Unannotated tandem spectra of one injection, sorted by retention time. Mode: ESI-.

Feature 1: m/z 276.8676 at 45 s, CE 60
{"mz_array": [54.1828, 59.9445, 63.1638, 75.7024, 81.4591, 96.9156, 123.2962, 152.5840, 155.9996, 176.5054, 256.4063],
 "intensity_array": [646, 700, 679, 711, 749, 680, 1000, 746, 806, 787, 809]}

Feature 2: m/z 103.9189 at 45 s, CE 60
{"mz_array": [59.4848, 87.9238, 90.1310, 92.3428, 103.9188],
 "intensity_array": [44, 751, 45, 58, 1000]}

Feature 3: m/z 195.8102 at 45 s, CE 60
{"mz_array": [61.9869, 103.9188],
 "intensity_array": [191, 1000]}

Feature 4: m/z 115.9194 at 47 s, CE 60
{"mz_array": [99.9243],
 "intensity_array": [1000]}

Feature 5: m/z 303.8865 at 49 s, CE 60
{"mz_array": [55.3788, 56.7872, 59.8328, 68.6811, 70.3036, 78.4933, 81.5507, 82.8729, 89.5650, 130.5934, 154.8638, 248.2574],
 "intensity_array": [688, 564, 745, 682, 652, 794, 650, 733, 656, 912, 1000, 771]}

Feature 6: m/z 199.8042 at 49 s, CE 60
{"mz_array": [50.9395, 61.9868, 78.4321, 78.5117, 92.3427, 110.7182, 114.9503],
 "intensity_array": [227, 564, 238, 219, 380, 259, 1000]}

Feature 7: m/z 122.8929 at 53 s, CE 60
{"mz_array": [50.5027, 63.5009, 70.2110, 74.6531, 83.6528, 87.9238, 92.3423, 93.7516, 93.9297, 102.6916, 102.7007, 119.6154],
 "intensity_array": [207, 202, 198, 234, 228, 1000, 376, 220, 210, 205, 188, 239]}

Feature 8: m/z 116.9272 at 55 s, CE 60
{"mz_array": [99.9243, 100.9245, 116.9272],
 "intensity_array": [1000, 103, 148]}

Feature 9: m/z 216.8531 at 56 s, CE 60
{"mz_array": [61.9869, 99.9244, 124.8898],
 "intensity_array": [650, 295, 1000]}

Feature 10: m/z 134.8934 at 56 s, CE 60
{"mz_array": [89.0232, 97.3402, 116.5027],
 "intensity_array": [1000, 970, 939]}

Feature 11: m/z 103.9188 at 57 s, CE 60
{"mz_array": [52.9496, 60.9446, 87.9239, 103.9189],
 "intensity_array": [40, 48, 760, 1000]}

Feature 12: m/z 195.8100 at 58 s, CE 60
{"mz_array": [61.9869, 103.9188],
 "intensity_array": [178, 1000]}

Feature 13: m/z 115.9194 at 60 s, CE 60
{"mz_array": [99.9243],
 "intensity_array": [1000]}

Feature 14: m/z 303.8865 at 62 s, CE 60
{"mz_array": [51.3107, 56.1468, 61.5552, 63.3418, 69.9751, 79.3126, 89.9904, 92.3442, 107.0579],
 "intensity_array": [578, 658, 710, 582, 603, 664, 682, 1000, 815]}

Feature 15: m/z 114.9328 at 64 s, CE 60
{"mz_array": [50.7823, 53.8255, 56.2109, 62.8687, 63.8032, 85.9297, 97.9299, 99.9242, 112.5159],
 "intensity_array": [119, 160, 156, 120, 134, 142, 935, 1000, 178]}

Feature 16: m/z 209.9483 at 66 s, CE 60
{"mz_array": [61.9869],
 "intensity_array": [1000]}

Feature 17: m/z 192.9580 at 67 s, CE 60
{"mz_array": [61.9869, 101.9234],
 "intensity_array": [1000, 231]}

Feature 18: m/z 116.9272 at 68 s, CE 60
{"mz_array": [99.9243, 100.9244, 116.9271],
 "intensity_array": [1000, 129, 136]}

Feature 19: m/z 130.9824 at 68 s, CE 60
{"mz_array": [58.9975, 61.9869, 74.9923, 75.9932, 102.9871],
 "intensity_array": [61, 615, 1000, 161, 88]}

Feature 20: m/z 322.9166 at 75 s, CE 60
{"mz_array": [61.9869],
 "intensity_array": [1000]}

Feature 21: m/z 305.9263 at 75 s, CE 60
{"mz_array": [61.9869],
 "intensity_array": [1000]}

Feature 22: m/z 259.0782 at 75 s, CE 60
{"mz_array": [74.9923, 83.9927, 102.9865, 129.9981, 217.2751, 219.1919],
 "intensity_array": [1000, 395, 249, 456, 263, 236]}

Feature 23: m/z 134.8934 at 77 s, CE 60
{"mz_array": [56.8912, 86.0068, 101.1039],
 "intensity_array": [838, 1000, 976]}

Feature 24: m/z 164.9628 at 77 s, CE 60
{"mz_array": [61.9869, 87.9240, 96.9587, 110.9693, 119.0329, 136.9389],
 "intensity_array": [1000, 95, 339, 69, 84, 302]}

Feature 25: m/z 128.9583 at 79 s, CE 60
{"mz_array": [61.9869, 92.3417],
 "intensity_array": [1000, 71]}

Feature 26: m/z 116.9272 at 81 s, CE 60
{"mz_array": [99.9243, 100.9245, 116.9272],
 "intensity_array": [1000, 94, 145]}

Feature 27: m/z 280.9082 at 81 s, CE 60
{"mz_array": [61.9869, 80.0208, 102.0955, 137.0979],
 "intensity_array": [1000, 198, 231, 269]}

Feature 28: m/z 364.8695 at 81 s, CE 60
{"mz_array": [51.6916, 61.9868, 62.8783, 90.1832, 92.3398, 92.3454, 109.6888, 119.8901, 166.6405, 336.2932],
 "intensity_array": [240, 1000, 220, 250, 529, 509, 276, 254, 298, 302]}

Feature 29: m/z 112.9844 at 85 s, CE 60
{"mz_array": [75.6637, 79.6147, 98.2552],
 "intensity_array": [709, 802, 1000]}

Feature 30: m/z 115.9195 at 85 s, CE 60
{"mz_array": [99.9244],
 "intensity_array": [1000]}

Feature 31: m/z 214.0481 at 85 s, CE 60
{"mz_array": [61.9868, 78.9576, 144.0079],
 "intensity_array": [43, 1000, 50]}

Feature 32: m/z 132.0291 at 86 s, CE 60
{"mz_array": [61.9870, 71.0123, 87.0394, 88.0387],
 "intensity_array": [285, 329, 148, 1000]}

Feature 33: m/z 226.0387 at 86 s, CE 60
{"mz_array": [79.9557, 80.9637, 102.9872],
 "intensity_array": [117, 1000, 58]}

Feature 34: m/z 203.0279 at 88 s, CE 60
{"mz_array": [57.3517, 58.1060, 61.7060, 61.7151, 61.9868, 76.0086, 92.3453, 101.2728, 110.3669, 142.6287],
 "intensity_array": [586, 417, 519, 582, 1000, 539, 548, 515, 570, 560]}

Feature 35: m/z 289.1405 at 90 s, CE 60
{"mz_array": [74.8734, 78.9577, 81.0009, 89.9384, 229.2207],
 "intensity_array": [514, 1000, 655, 594, 645]}

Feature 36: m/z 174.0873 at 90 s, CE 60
{"mz_array": [51.4295, 59.0943, 61.9867, 67.7361, 92.3406, 131.0811],
 "intensity_array": [68, 77, 92, 88, 161, 1000]}

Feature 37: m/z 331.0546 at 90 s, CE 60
{"mz_array": [77.0224, 78.9575, 102.0546, 108.1324],
 "intensity_array": [558, 1000, 967, 531]}

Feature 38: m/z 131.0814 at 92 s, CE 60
{"mz_array": [53.1339, 53.6365, 61.4138, 65.3315, 71.0124, 79.5626, 81.8782, 83.2669, 91.3181, 92.3399],
 "intensity_array": [723, 630, 651, 633, 837, 827, 896, 661, 786, 1000]}

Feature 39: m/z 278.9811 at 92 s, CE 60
{"mz_array": [54.8732, 58.4807, 62.1545, 79.9560, 84.3063, 88.5708, 89.8658, 92.3432, 218.6176, 247.5661],
 "intensity_array": [498, 498, 550, 701, 631, 556, 649, 1000, 562, 602]}

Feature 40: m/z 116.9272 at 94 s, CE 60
{"mz_array": [99.9243, 100.9244, 116.9271],
 "intensity_array": [1000, 99, 148]}

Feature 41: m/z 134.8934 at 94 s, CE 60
{"mz_array": [50.4720, 52.0886, 63.1362, 79.9558, 91.3840, 99.6002, 99.9241],
 "intensity_array": [549, 549, 524, 947, 613, 649, 1000]}

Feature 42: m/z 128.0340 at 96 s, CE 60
{"mz_array": [57.0711, 63.3982, 84.5370, 92.3449, 118.2661, 128.0340],
 "intensity_array": [506, 556, 548, 714, 624, 1000]}

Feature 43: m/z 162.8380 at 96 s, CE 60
{"mz_array": [61.9869, 62.1880, 70.5461, 76.3385, 78.7470, 79.9557, 92.3422, 107.6171, 162.8378],
 "intensity_array": [1000, 76, 88, 99, 87, 149, 163, 88, 483]}

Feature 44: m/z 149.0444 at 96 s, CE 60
{"mz_array": [53.4216, 58.8747, 59.0124, 71.0124, 110.9724, 142.2351],
 "intensity_array": [71, 87, 1000, 139, 99, 102]}

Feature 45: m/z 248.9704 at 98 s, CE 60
{"mz_array": [50.3268, 55.8862, 84.4823, 87.9238, 92.3404, 96.4716, 144.3777, 210.7679],
 "intensity_array": [446, 462, 617, 1000, 556, 575, 610, 614]}

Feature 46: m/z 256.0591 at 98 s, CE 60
{"mz_array": [79.9558, 80.9636, 99.9238, 117.0349, 124.9114, 184.8753, 202.8865, 219.8451],
 "intensity_array": [304, 324, 143, 139, 151, 621, 1000, 705]}

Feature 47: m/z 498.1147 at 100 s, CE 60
{"mz_array": [65.0125, 80.9637, 127.9964, 146.0458, 455.9919],
 "intensity_array": [395, 1000, 424, 606, 438]}

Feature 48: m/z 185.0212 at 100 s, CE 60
{"mz_array": [61.9869, 78.9575],
 "intensity_array": [66, 1000]}

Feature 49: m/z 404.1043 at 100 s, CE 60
{"mz_array": [61.9868],
 "intensity_array": [1000]}

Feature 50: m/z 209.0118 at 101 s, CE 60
{"mz_array": [59.0124, 59.9841, 61.9869, 79.9557, 80.9636, 87.9236, 99.8692, 189.9109],
 "intensity_array": [57, 70, 513, 372, 1000, 116, 81, 70]}

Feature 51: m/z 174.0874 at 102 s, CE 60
{"mz_array": [53.9179, 90.9699, 99.9241, 108.1344, 118.9648, 131.0814, 138.0529, 146.9615],
 "intensity_array": [134, 286, 309, 173, 960, 1000, 157, 158]}

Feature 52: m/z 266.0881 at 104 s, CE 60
{"mz_array": [59.0123, 61.9869, 79.9557, 80.9638, 203.1758],
 "intensity_array": [395, 361, 1000, 430, 223]}

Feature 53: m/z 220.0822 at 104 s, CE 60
{"mz_array": [59.0124, 67.9152, 79.9558, 80.9636, 87.9331, 112.0498, 185.1302],
 "intensity_array": [1000, 84, 375, 460, 96, 104, 88]}

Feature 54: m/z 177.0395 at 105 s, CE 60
{"mz_array": [59.0123, 72.8861, 79.9555, 157.0870],
 "intensity_array": [1000, 828, 942, 952]}

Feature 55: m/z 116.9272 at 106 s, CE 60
{"mz_array": [99.9243, 100.9244, 116.9271],
 "intensity_array": [1000, 92, 137]}

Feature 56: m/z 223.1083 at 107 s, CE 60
{"mz_array": [61.9868, 66.0332, 79.9559, 80.9635, 94.0284],
 "intensity_array": [53, 104, 104, 129, 1000]}

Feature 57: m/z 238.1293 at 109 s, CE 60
{"mz_array": [51.5953, 56.1594, 63.4361, 79.8515, 79.9558, 80.9636, 81.6886, 99.2578, 121.2319, 145.2449],
 "intensity_array": [140, 132, 137, 157, 1000, 371, 122, 157, 177, 169]}

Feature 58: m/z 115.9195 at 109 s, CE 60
{"mz_array": [99.9243],
 "intensity_array": [1000]}

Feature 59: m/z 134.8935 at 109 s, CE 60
{"mz_array": [54.4618, 54.9244, 65.4557, 70.3238, 71.2504, 110.0617],
 "intensity_array": [779, 789, 869, 827, 910, 1000]}

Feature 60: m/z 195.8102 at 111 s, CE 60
{"mz_array": [61.9869, 103.9188],
 "intensity_array": [204, 1000]}

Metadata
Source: Rattus norvegicus
MS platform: Thermo Q Exactive Orbitrap
Run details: time: 2 weeks; dose: 100 mg/kg body weight; health: CCl4-induced liver fibrosis; material: feces; chromatography: Reversed phase; ACQUITY UPLC HSS T3 (100 x 2.1mm, 1.8um); concentration: 100 mg/kg (body weight)
Study: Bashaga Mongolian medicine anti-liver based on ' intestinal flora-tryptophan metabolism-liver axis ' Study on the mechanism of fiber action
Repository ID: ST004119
